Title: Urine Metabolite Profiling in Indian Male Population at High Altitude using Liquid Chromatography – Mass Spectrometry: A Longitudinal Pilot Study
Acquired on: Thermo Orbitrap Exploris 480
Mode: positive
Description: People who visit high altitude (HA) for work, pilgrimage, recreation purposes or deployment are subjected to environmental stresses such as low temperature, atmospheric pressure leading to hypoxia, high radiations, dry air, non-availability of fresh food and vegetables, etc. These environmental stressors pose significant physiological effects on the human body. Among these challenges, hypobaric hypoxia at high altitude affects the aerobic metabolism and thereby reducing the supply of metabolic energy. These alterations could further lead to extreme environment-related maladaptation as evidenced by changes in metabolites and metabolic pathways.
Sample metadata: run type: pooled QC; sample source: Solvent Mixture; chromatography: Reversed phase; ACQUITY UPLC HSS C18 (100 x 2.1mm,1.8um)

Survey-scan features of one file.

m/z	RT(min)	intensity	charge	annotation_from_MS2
188.1032	1.03	6.2e7	1	C7H14N3O3+
230.9904	1.03	2.4e7	-
258.1087	1.03	2.4e7	1
158.1177	1.04	5.4e8	1	C8H16NO2+
204.1232	1.04	4.1e8	1	Acetylcarnitine, C9H18NO4 [M]+
282.1928	1.04	4.3e7	1
230.1250	1.04	2.8e7	1
116.0707	1.04	2.3e7	1
102.1278	1.06	6.4e8	1
282.1199	1.06	3.3e8	1	C11H16N5O4+
188.1032	1.06	9.9e7	1	C7H14N3O3+
142.0864	1.08	6.1e7	1	C7H12NO2+
166.0725	1.09	4.2e8	1	C6H8N5O+
103.1312	1.09	3.9e7	1
130.0500	1.09	2.9e7	-
346.1249	1.11	4.6e7	1
162.0762	1.11	2.3e7	1
114.0662	1.12	4.8e8	-
190.1188	1.12	1.5e8	1
137.0459	1.12	1.2e8	1
215.1029	1.14	3.2e7	1
150.0585	1.14	2.7e7	1
259.1040	1.16	4.6e7	1	C9H15N4O5+
162.0763	1.16	2.1e7	1
182.0813	1.16	2.1e7	1
160.1334	1.17	2.2e8	1	C8H18NO2+
114.0551	1.17	3.1e7	-
229.1548	1.19	9.4e8	1	C11H21N2O3+
215.0165	1.19	6.3e7	-
241.1549	1.19	5.6e7	-	C12H21N2O3+
322.0772	1.21	8.6e7	1	C11H16NO10+
344.0593	1.21	2.9e7	1	C11H15NNaO10+
248.1495	1.21	2.1e7	1
376.1290	1.22	4.9e7	1
240.1094	1.22	3.7e7	1	C9H14N5O3+
160.1080	1.22	2.2e7	-
116.0708	1.24	3.0e7	1
231.1454	1.25	5.1e7	1
215.1392	1.25	4.3e7	-	C10H19N2O3+
116.0707	1.25	4.1e7	1
130.0500	1.25	2.4e7	1
230.1865	1.27	1.2e8	1
262.1288	1.27	8.1e7	1	CAR 4:1;O2, C11H19NO6 [M+H]+
175.1079	1.27	5.7e7	1	C7H15N2O3+
202.1189	1.27	5.7e7	1	C8H16N3O3+
158.0813	1.27	3.2e7	1
158.0926	1.27	2.8e7	1
385.1295	1.27	2.5e7	1
241.1549	1.29	1.7e8	1	C12H21N2O3+
166.0725	1.29	5.1e7	1
235.1192	1.29	4.1e7	1	Cyclo(his-pro), C11H14N4O2 [M+H]+
238.0938	1.29	2.8e7	-
114.0663	1.30	3.4e8	1
208.0638	1.30	4.0e7	-	C7H14NO4S+
213.1236	1.30	2.3e7	1
214.1189	1.32	2.4e7	1
160.1081	1.33	7.0e8	1	C6H14N3O2+
114.0663	1.33	3.5e8	1
119.0162	1.33	2.6e7	1
100.0758	1.35	3.5e7	1
208.0640	1.37	3.3e8	1	C7H14NO4S+
215.1392	1.37	6.2e7	1	C10H19N2O3+
191.0375	1.37	6.2e7	1	C7H11O4S+
204.1345	1.37	4.3e7	1	C8H18N3O3+
248.0590	1.37	3.0e7	1
300.1557	1.38	3.9e7	1	C13H22N3O5+
112.0506	1.38	2.5e7	-
268.1043	1.40	1.1e8	1
136.0758	1.40	3.4e7	1
258.1087	1.40	2.1e7	1
170.0925	1.42	5.9e8	1	C7H12N3O2+
182.0813	1.42	2.5e8	1	Tyrosine, C9H11NO3 [M+H]+
165.0548	1.42	8.0e7	1
121.0649	1.45	3.5e7	1
174.1238	1.48	3.2e8	1	C7H16N3O2+
102.1278	1.48	2.8e7	-	C6H16N+
110.0602	1.50	2.4e7	-
114.0663	1.51	3.1e8	-
261.0986	1.51	2.2e7	1
227.1757	1.53	6.2e7	1	C12H23N2O2+
245.1611	1.53	3.0e7	1	C10H21N4O3+
365.1746	1.54	3.3e7	1	C15H29N2O6S+
132.1021	1.58	1.4e8	1
271.0928	1.58	2.7e7	1	C11H15N2O6+
132.1020	1.61	1.3e8	1	C6H14NO2+
241.1550	1.61	8.8e7	-	C12H21N2O3+
234.0434	1.61	3.3e7	1	C8H12NO5S+
182.0814	1.61	3.1e7	-	Tyrosine, C9H11NO3 [M+H]+
262.0383	1.63	7.9e7	1	C9H12NO6S+
102.1278	1.63	2.5e7	-	C6H16N+
151.0616	1.63	2.1e7	1
523.0694	1.64	3.3e7	1	C18H23N2O12S2+
174.1238	1.66	4.3e8	1	C7H16N3O2+
175.1273	1.66	3.4e7	1
146.0813	1.67	1.0e8	1	C6H12NO3+
347.1566	1.71	2.3e7	1	C13H23N4O7+
164.0741	1.74	2.1e8	1	C6H14NO2S+
217.1185	1.76	3.1e8	1	2,5-Bis(acetylamino)pentanoic acid, C9H16N2O4 [M+H]+
147.0476	1.76	2.6e8	1	C6H11O2S+
114.0663	1.76	2.3e8	-
380.1855	1.76	9.7e7	1	C15H30N3O6S+
154.0501	1.76	6.1e7	1
199.1080	1.76	4.5e7	1	C9H15N2O3+
330.0602	1.76	3.0e7	1
239.1005	1.76	2.6e7	1
164.0741	1.77	2.4e8	1	C6H14NO2S+
218.1389	1.77	4.9e7	1
175.1079	1.77	2.2e7	1
112.0758	1.77	2.1e7	1
153.0660	1.79	4.8e8	1	C7H9N2O2+
114.0663	1.79	2.3e8	-
153.0660	1.82	4.6e8	1	C7H9N2O2+
114.0663	1.84	2.3e8	1
276.1444	1.84	2.2e8	1
221.0923	1.85	1.3e8	1	C11H13N2O3+
203.0818	1.85	8.4e7	1	C11H11N2O2+
130.0500	1.85	5.8e7	1
220.0641	1.85	5.7e7	1
175.0868	1.85	2.1e7	1
184.0606	1.87	8.3e7	1
260.1496	1.87	7.4e7	1	CAR 5:1;O, C12H21NO5 [M+H]+
166.0501	1.87	2.7e7	1
114.0663	1.88	2.2e8	-
257.1136	1.88	6.3e7	1
300.0574	1.88	3.5e7	1
447.1075	1.90	3.9e7	1	C17H23N2O10S+
222.0797	1.92	4.8e7	1	C8H16NO4S+
229.1548	1.93	1.1e9	1	C11H21N2O3+
114.0663	1.93	2.1e8	-
457.3028	1.93	3.4e7	1
189.1236	1.98	7.7e7	1	C8H17N2O3+
172.0970	1.98	4.5e7	1	C8H14NO3+
232.1294	1.98	3.8e7	1
200.0920	2.00	2.5e7	1	C9H14NO4+
182.0674	2.03	6.5e7	1	C6H8N5O2+
290.1351	2.03	2.2e7	1
102.1278	2.05	2.1e7	-	C6H16N+
114.0663	2.06	2.1e8	-
271.0928	2.09	1.7e8	1	C11H15N2O6+
262.1652	2.09	1.1e8	1	CAR 5:0;O, C12H23NO5 [M+H]+
174.1491	2.09	3.2e7	1	C9H20NO2+
130.0500	2.11	8.3e7	1
160.0970	2.13	2.0e7	1
114.0663	2.14	2.0e8	-
130.0500	2.16	3.5e8	1
167.0566	2.16	2.7e7	1	C6H7N4O2+
220.0640	2.18	3.0e8	1	C8H14NO4S+
242.0461	2.18	3.4e7	1	C8H13NNaO4S+
217.1186	2.19	5.3e7	1	C9H17N2O4+
152.0707	2.19	5.2e7	-
130.0500	2.21	2.9e8	1
152.0707	2.24	2.4e8	1	C8H10NO2+
241.1550	2.27	5.2e7	-
183.1130	2.27	5.1e7	1	C9H15N2O2+
388.1353	2.29	7.1e8	1	C15H22N3O9+
152.0707	2.29	3.4e8	1	C8H10NO2+
328.1030	2.29	2.4e8	1	Acetaminophen glucuronide, C14H17NO8 [M+H]+
114.0663	2.29	1.9e8	-
655.1984	2.29	1.1e8	1	C28H35N2O16+
441.1623	2.29	3.5e7	1
345.1296	2.31	1.3e8	1	C14H17NO8 [M+NH4]+
350.0851	2.31	3.2e7	1
241.0935	2.34	7.0e7	1	C9H13N4O4+
568.1892	2.34	4.3e7	1
242.0775	2.34	2.2e7	1
114.0663	2.37	1.8e8	-
114.0663	2.40	1.7e8	-
230.1390	2.42	6.3e7	1	CAR 4:1, C11H19NO4 [M+H]+
229.1550	2.42	2.0e7	-
254.1614	2.47	9.9e7	1
153.0409	2.48	2.4e7	1
102.1278	2.48	2.2e7	-	C6H16N+
167.0566	2.50	2.1e7	1	C6H7N4O2+
222.0798	2.56	5.5e7	1	C8H16NO4S+
247.1292	2.58	7.8e7	1
288.1445	2.58	7.0e7	1	C13H22NO6+
100.0758	2.60	4.6e7	-
130.0500	2.60	4.1e7	1
158.0272	2.60	2.4e7	1	C6H8NO2S+
209.0924	2.63	2.1e7	1	Kynurenine, C10H12N2O3 [M+H]+
114.0663	2.65	1.6e8	-
250.0938	2.68	2.3e7	1
298.1149	2.69	1.1e8	1
166.0725	2.69	7.4e7	1
166.0864	2.79	3.4e8	1
167.0565	2.81	5.0e7	1
114.0663	2.82	1.6e8	1
120.0809	2.82	1.2e8	1
120.0809	2.86	9.0e7	-
167.0898	2.87	2.1e7	-
367.1503	2.94	1.6e8	-
195.0767	2.95	6.5e7	1	C9H10N2O3 [M+H]+
120.0445	2.98	4.2e7	1
368.1539	2.98	3.1e7	1
211.0716	3.00	5.3e7	1	C9H11N2O4+
170.0450	3.00	4.9e7	1	C7H7NO4 [M+H]+
283.1040	3.08	5.1e7	1	C11H15N4O5+
565.2007	3.08	2.5e7	1
102.1278	3.08	2.2e7	-	C6H16N+
151.0616	3.10	1.7e8	1	C6H7N4O+
